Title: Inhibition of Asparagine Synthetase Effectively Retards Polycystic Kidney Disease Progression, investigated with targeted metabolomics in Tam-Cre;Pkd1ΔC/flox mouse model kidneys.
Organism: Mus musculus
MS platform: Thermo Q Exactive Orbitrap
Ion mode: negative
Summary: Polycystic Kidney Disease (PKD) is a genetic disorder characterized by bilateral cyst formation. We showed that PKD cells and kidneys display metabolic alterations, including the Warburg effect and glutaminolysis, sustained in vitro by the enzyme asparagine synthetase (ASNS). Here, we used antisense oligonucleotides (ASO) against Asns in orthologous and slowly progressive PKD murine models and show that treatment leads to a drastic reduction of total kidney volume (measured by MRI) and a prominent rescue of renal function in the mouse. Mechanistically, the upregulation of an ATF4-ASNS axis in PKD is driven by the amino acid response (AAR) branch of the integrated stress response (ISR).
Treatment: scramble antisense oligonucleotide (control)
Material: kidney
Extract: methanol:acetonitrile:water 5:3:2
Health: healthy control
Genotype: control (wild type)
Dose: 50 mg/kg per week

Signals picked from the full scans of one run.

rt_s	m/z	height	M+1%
33	420.956	9.4e4	-
33	330.938	9.3e4	-
33	257.930	7.5e4	-
33	366.889	7.2e4	-
33	280.935	7.0e4	-
33	404.922	6.7e4	-
33	203.947	6.3e5	-
33	279.937	5.0e5	-
33	310.954	4.8e5	-
33	426.507	3.8e5	38
33	98.025	3.8e5	-
33	115.051	3.7e5	-
33	495.883	2.0e5	-
33	669.060	2.0e5	-
33	405.994	1.8e5	-
33	158.960	1.5e5	-
33	281.933	1.4e5	-
33	859.092	1.3e5	-
33	157.014	1.1e5	-
33	247.441	1.0e5	-
33	130.965	8.0e4	-
33	252.932	7.4e4	-
33	442.959	6.7e4	-
33	293.943	5.7e5	-
33	392.961	5.4e5	-
33	440.962	4.6e5	-
33	184.955	3.6e5	-
33	439.963	2.5e5	-
33	394.956	2.1e5	-
33	380.961	1.9e5	-
33	120.032	1.6e5	-
33	312.953	1.5e5	-
33	275.940	1.4e5	-
33	348.001	1.3e5	-
33	282.020	1.2e5	-
33	387.110	1.2e5	-
33	861.087	1.1e5	-
33	393.959	1.0e5	-
33	594.849	1.0e5	-
33	476.072	9.6e4	-
33	97.959	8.4e4	-
33	552.888	8.4e4	-
33	673.968	6.6e4	-
33	289.948	5.9e4	-
33	303.035	5.7e5	25
33	272.992	5.1e5	-
33	210.029	4.1e5	-
33	207.015	3.4e5	-
33	536.934	3.3e5	-
33	112.937	2.2e5	-
33	345.905	2.0e5	-
33	236.023	2.0e5	-
33	237.532	1.7e5	-
33	444.870	1.6e5	-
33	333.028	1.5e5	-
33	538.929	1.5e5	-
33	261.073	1.5e5	-
33	152.986	1.5e5	-
33	240.018	1.4e5	-
33	240.896	1.4e5	-
33	668.064	1.4e5	-
33	588.075	1.4e5	-
33	196.885	1.3e5	-
33	630.994	1.3e5	-
33	704.042	1.3e5	-
33	310.531	1.3e5	-
33	427.505	1.3e5	50
33	765.032	1.2e5	-
33	405.029	1.2e5	-
33	210.008	1.1e5	-
33	254.034	1.1e5	-
33	272.934	1.1e5	-
33	604.070	1.0e5	-
33	196.923	9.8e4	-
33	194.013	9.7e4	-
33	347.069	9.7e4	-
33	753.935	9.0e4	-
33	186.041	9.0e4	-
33	189.495	9.0e4	-
33	854.021	9.0e4	-
33	276.938	8.8e4	-
33	421.988	8.5e4	-
33	243.062	8.3e4	-
33	310.960	8.2e4	-
33	554.136	7.4e4	-
33	369.068	7.2e4	-
33	166.975	7.2e4	-
33	622.070	6.9e4	-
33	319.115	6.6e4	-
34	87.009	5.6e5	-
34	98.956	5.6e5	-
34	709.112	5.5e5	31
34	184.986	4.4e5	-
34	156.030	4.1e5	-
34	742.068	4.0e5	32
34	496.968	3.5e5	-
34	252.018	3.5e5	-
34	290.945	3.2e5	-
34	254.982	3.1e5	-
34	170.046	3.1e5	-
34	304.061	2.8e5	-
34	187.025	2.5e5	-
34	402.908	2.5e5	-
34	442.874	2.4e5	-
34	168.981	2.3e5	-
34	138.971	2.0e5	-
34	495.970	1.9e5	-
34	67.905	1.8e5	-
34	67.342	1.7e5	-
34	442.017	1.7e5	-
34	406.992	1.7e5	-
34	202.036	1.4e5	-
34	272.000	1.3e5	-
34	435.119	1.3e5	-
34	276.558	1.3e5	-
34	633.127	1.2e5	-
34	447.959	1.1e5	-
34	124.007	1.1e5	-
34	318.094	1.0e5	-
34	210.992	9.3e4	-
34	98.965	9.2e4	-
34	154.999	8.8e4	-
34	348.899	8.3e4	-
34	401.910	7.8e4	-
34	143.071	7.1e4	-
34	860.091	7.0e4	-
34	230.031	7.0e4	-
34	78.959	5.8e5	-
34	205.035	5.6e5	11
34	629.135	4.3e5	-
34	275.088	4.3e5	-
34	71.014	4.0e5	-
34	223.046	3.5e5	-
34	142.051	3.1e5	-
34	345.991	2.7e5	-
34	86.025	2.3e5	-
34	126.056	2.0e5	-
34	523.990	1.8e5	-
34	190.036	1.7e5	-
34	322.072	1.7e5	-
34	356.062	1.6e5	-
34	296.045	1.6e5	-
34	449.024	1.6e5	-
34	310.969	1.6e5	-
34	535.037	1.4e5	-
34	92.025	1.3e5	-
34	213.002	1.3e5	-
34	229.047	1.2e5	-
34	130.999	1.2e5	-
34	182.997	1.2e5	-
34	354.061	1.1e5	-
34	338.049	1.1e5	-
34	663.015	9.7e4	-
34	382.956	9.7e4	-
34	216.051	9.5e4	-
34	160.044	9.1e4	-
34	536.069	8.5e4	-
34	149.009	8.4e4	-
34	329.052	7.8e4	-
34	436.003	7.5e4	-
34	238.039	7.3e4	-
34	175.036	6.7e4	-
34	303.943	6.1e5	-
34	364.966	3.0e5	-
34	305.939	2.3e5	-
34	298.070	2.3e5	-
34	218.067	2.2e5	-
34	190.018	1.9e5	-
34	200.056	1.9e5	-
34	205.072	1.9e5	-
34	446.055	1.6e5	-
34	259.953	1.5e5	-
34	558.064	1.3e5	-
34	232.939	1.3e5	-
34	244.940	1.3e5	-
34	257.078	1.2e5	-
34	332.031	1.2e5	-
34	203.056	1.1e5	-
34	262.039	1.1e5	-
34	130.051	1.0e5	-
34	455.050	1.0e5	-
34	366.961	9.7e4	-
34	336.016	8.5e4	-
34	295.061	8.3e4	-
34	166.995	8.3e4	-
34	273.098	7.2e4	-
34	160.038	7.0e4	-
34	268.974	3.6e5	-
34	202.072	3.0e5	-
34	418.953	1.4e5	-
34	209.013	1.3e5	-
34	270.932	1.3e5	-
34	467.091	1.3e5	-
34	317.028	1.1e5	-
34	363.034	9.7e4	-
35	393.993	6.6e5	-
35	395.988	3.2e5	-
35	344.916	2.7e5	-
35	346.912	1.5e5	-
35	379.977	1.3e5	-
